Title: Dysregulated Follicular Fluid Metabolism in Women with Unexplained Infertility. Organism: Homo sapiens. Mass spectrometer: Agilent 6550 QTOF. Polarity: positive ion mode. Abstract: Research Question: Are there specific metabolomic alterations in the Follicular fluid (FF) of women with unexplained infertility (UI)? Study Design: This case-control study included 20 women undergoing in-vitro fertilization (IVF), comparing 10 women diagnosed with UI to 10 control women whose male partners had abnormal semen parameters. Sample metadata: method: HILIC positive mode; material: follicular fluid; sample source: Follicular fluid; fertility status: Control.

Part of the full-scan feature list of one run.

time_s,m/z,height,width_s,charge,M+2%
962,119.0146,9.6e3,393,-,-
962,340.1880,8.8e3,615,-,-
962,353.1899,7.9e3,611,-,-
962,324.1590,4.6e3,611,-,-
962,291.0962,2.9e3,214,-,-
962,449.2453,2.8e3,282,-,-
962,420.1934,2.7e3,586,-,-
962,497.3056,2.0e3,74,-,-
962,257.0943,2.0e3,56,-,-
962,373.1855,1.9e3,32,-,-
962,503.1875,1.8e3,18,-,-
962,564.3094,1.7e3,21,-,-
966,270.0983,8.9e3,500,-,-
966,417.1765,6.0e3,562,-,-
966,220.0799,5.5e3,471,-,-
966,622.3179,2.9e3,514,-,-
966,176.0990,2.6e3,49,-,-
966,566.3263,2.4e3,151,-,-
966,372.1560,2.1e3,38,-,-
966,125.0697,1.6e3,24,-,-
969,424.2272,7.9e3,611,-,-
969,394.2027,6.0e3,611,-,-
969,522.2599,4.3e3,586,-,-
969,179.0550,4.2e3,35,-,-
969,146.0884,4.0e3,154,-,-
969,236.1463,3.9e3,553,-,-
969,455.2645,2.7e3,158,-,-
969,193.0695,2.1e3,172,-,-
969,332.1253,2.0e3,277,-,-
973,437.2382,8.2e3,604,-,-
973,548.2883,5.4e3,470,-,-
973,349.1569,3.1e3,611,-,-
973,341.1900,2.7e3,555,-,-
973,432.1888,2.1e3,24,-,-
977,426.2066,5.6e3,600,-,-
977,508.2399,4.3e3,611,-,-
977,396.2263,3.5e3,138,-,-
977,506.2625,3.4e3,593,-,-
977,145.0302,3.4e3,357,-,-
977,432.2745,2.8e3,553,-,-
977,331.1468,2.7e3,489,-,-
977,613.1540,2.5e3,147,-,-
977,580.3346,2.2e3,32,-,-
977,554.2984,2.0e3,21,-,-
980,254.1033,8.3e3,559,-,-
980,192.0739,5.5e3,489,-,-
980,563.2819,3.3e3,596,-,-
980,412.2542,2.7e3,455,-,-
980,492.2823,2.1e3,17,-,-
983,496.2422,9.2e3,586,-,-
983,367.2015,3.4e3,118,-,-
987,205.0842,7.4e3,484,-,-
987,349.2112,3.6e3,582,-,-
987,415.1620,2.3e3,147,-,-
990,516.3848,7.9e3,17,-,-
990,251.0857,7.7e3,17,-,-
990,300.2875,4.6e3,31,-,-
990,304.0799,3.8e3,600,-,-
990,202.2153,3.2e3,28,-,-
990,264.0854,2.5e3,39,-,-
990,288.2511,2.4e3,45,-,-
990,520.3267,2.4e3,401,-,-
994,232.0737,8.1e3,17,-,-
994,379.2345,7.9e3,17,-,-
994,356.3492,6.9e3,28,-,-
994,291.1927,6.2e3,17,-,-
994,328.3190,5.0e3,14,-,-
994,486.2879,4.3e3,53,-,-
994,608.2675,3.9e3,28,-,-
994,607.2605,3.5e3,17,-,-
994,318.2971,3.1e3,24,-,-
997,372.3441,9.1e3,28,-,-
997,533.2717,5.6e3,160,-,-
997,254.2452,4.1e3,31,-,-
997,463.2367,2.7e3,597,-,-
997,299.3033,2.6e3,17,-,-
997,244.2245,2.5e3,24,-,-
1001,167.0330,7.0e3,14,-,-
1001,312.3595,5.6e3,29,-,-
1001,314.3391,3.8e3,21,-,-
1001,327.3342,2.4e3,14,-,-
1004,511.3364,9.4e3,18,-,-
1004,263.8816,3.0e3,25,-,-
1004,337.2119,2.4e3,567,-,-
1008,483.3657,5.4e3,17,-,-
1008,410.2167,4.5e3,30,-,-
1008,339.1618,3.8e3,88,-,-
1008,144.9807,2.9e3,50,-,-
1008,307.1867,2.8e3,21,-,-
1008,544.2917,2.1e3,176,-,-
1011,784.5770,8.1e3,15,-,-
1011,749.5093,6.8e3,36,1,-
1011,502.6717,5.2e3,37,3,-
1011,311.1945,4.1e3,611,-,-
1011,500.2654,3.8e3,278,-,-
1011,456.2419,3.5e3,295,-,-
1011,399.2068,2.6e3,578,-,-
1011,370.2026,2.5e3,57,-,-
1011,599.3846,2.5e3,22,-,-
1015,810.5933,8.5e3,15,-,-
1015,537.3898,6.1e3,26,-,-
1015,591.4165,5.3e3,43,-,-
1015,507.2876,3.1e3,152,-,-
1015,281.2926,3.1e3,33,-,-
1015,474.2400,3.0e3,463,-,-
1015,566.3155,2.7e3,68,-,-
1015,300.1988,2.5e3,39,-,-
1019,241.2015,9.1e3,41,-,-
1019,533.4362,6.0e3,23,-,-
1019,572.4825,5.3e3,15,-,-
1019,811.6612,5.2e3,15,-,-
1019,551.3179,4.6e3,75,-,-
1019,188.0902,4.2e3,335,-,-
1019,256.1745,2.5e3,26,-,-
1019,580.3408,2.4e3,43,-,-
1023,296.2116,8.6e3,51,2,-
1023,383.3165,4.5e3,61,-,-
1023,310.3078,3.4e3,30,-,-
1023,424.2538,3.2e3,51,-,-
1023,271.1000,2.4e3,37,-,-
1023,578.3263,2.3e3,449,-,-
1023,361.1559,2.1e3,37,-,-
1026,226.1780,8.6e3,59,-,-
1026,355.0163,6.7e3,73,-,-
1026,471.0884,6.5e3,177,-,-
1026,801.6761,5.6e3,26,-,-
1026,509.3060,3.4e3,86,-,-
1026,495.1458,3.0e3,33,-,-
1026,568.5630,2.6e3,18,-,-
1030,393.1174,3.8e3,48,-,-
1030,568.3628,3.8e3,19,-,-
1030,244.1118,2.7e3,243,-,-
1030,164.9283,2.5e3,38,-,-
1030,198.1834,2.3e3,26,-,-
1034,515.3165,8.7e3,48,1,-
1034,388.1449,6.8e3,611,-,-
1034,714.5886,4.9e3,22,-,-
1034,700.5681,4.1e3,15,-,-
1034,596.3946,4.0e3,59,-,-
1034,346.1752,3.9e3,176,-,-
1034,485.3543,3.8e3,26,-,-
1034,411.3438,3.2e3,15,-,-
1034,384.7691,3.2e3,15,-,-
1034,463.1010,3.0e3,34,-,-
1034,303.1346,2.9e3,547,-,-
1034,474.2339,2.8e3,26,-,-
1034,514.3196,2.7e3,19,-,-
1034,265.0009,2.6e3,30,-,-
1034,674.1734,2.6e3,22,-,-
1034,545.2806,2.5e3,51,-,-
1037,360.0953,7.4e3,55,-,-
1037,332.1607,6.9e3,704,-,-
1037,756.6288,6.8e3,19,1,-
1037,675.1711,5.4e3,45,1,-
1037,439.3752,5.2e3,37,-,-
1037,243.1805,5.2e3,33,-,-
1037,728.5986,4.4e3,15,-,-
1037,408.1995,4.3e3,154,-,-
1037,475.2920,3.9e3,15,-,-
1037,742.6166,3.8e3,15,-,-
1037,376.1864,3.7e3,666,-,-
1037,379.1024,2.7e3,30,-,-
1037,600.3538,2.7e3,44,-,-
1041,293.1503,6.6e3,717,-,-
1041,317.1119,6.3e3,62,-,-
1041,376.1484,4.2e3,48,-,-
1041,403.1971,4.1e3,513,-,-
1041,459.1818,3.5e3,600,-,-
1041,544.3495,3.3e3,30,-,-
1041,363.1732,3.0e3,295,-,-
1041,331.1282,2.5e3,15,-,-
1045,764.6690,8.9e3,19,-,-
1045,291.1331,6.1e3,646,-,-
1045,842.7032,6.0e3,15,-,-
1045,467.4051,4.8e3,33,-,-
1045,784.6583,4.0e3,15,-,-
1045,490.2285,3.5e3,611,-,-
1045,447.2238,2.6e3,559,-,-
1049,752.6686,7.5e3,19,-,-
1049,495.4365,6.6e3,22,-,-
1049,804.7004,6.3e3,15,-,-
1049,419.0834,5.4e3,73,-,-
1049,243.1118,2.8e3,65,-,-
1052,369.3479,8.1e3,49,-,-
1052,903.7335,7.3e3,14,-,-
1052,844.7306,6.8e3,14,-,-
1052,535.4665,5.7e3,18,-,-
1052,521.4518,5.5e3,18,-,-
1052,381.2948,5.4e3,35,-,-
1052,509.4524,5.4e3,14,-,-
1052,884.7508,5.2e3,14,-,-
1056,537.4840,8.5e3,23,-,-
1056,575.4983,7.2e3,18,-,-
1056,601.5145,7.0e3,23,-,-
1056,114.0904,5.1e3,156,-,-
1056,881.7489,4.8e3,15,-,-
1056,229.0963,2.5e3,124,-,-
1059,313.2710,8.7e3,44,-,-
1059,603.5288,7.1e3,15,-,-
1059,888.7907,5.2e3,15,-,-
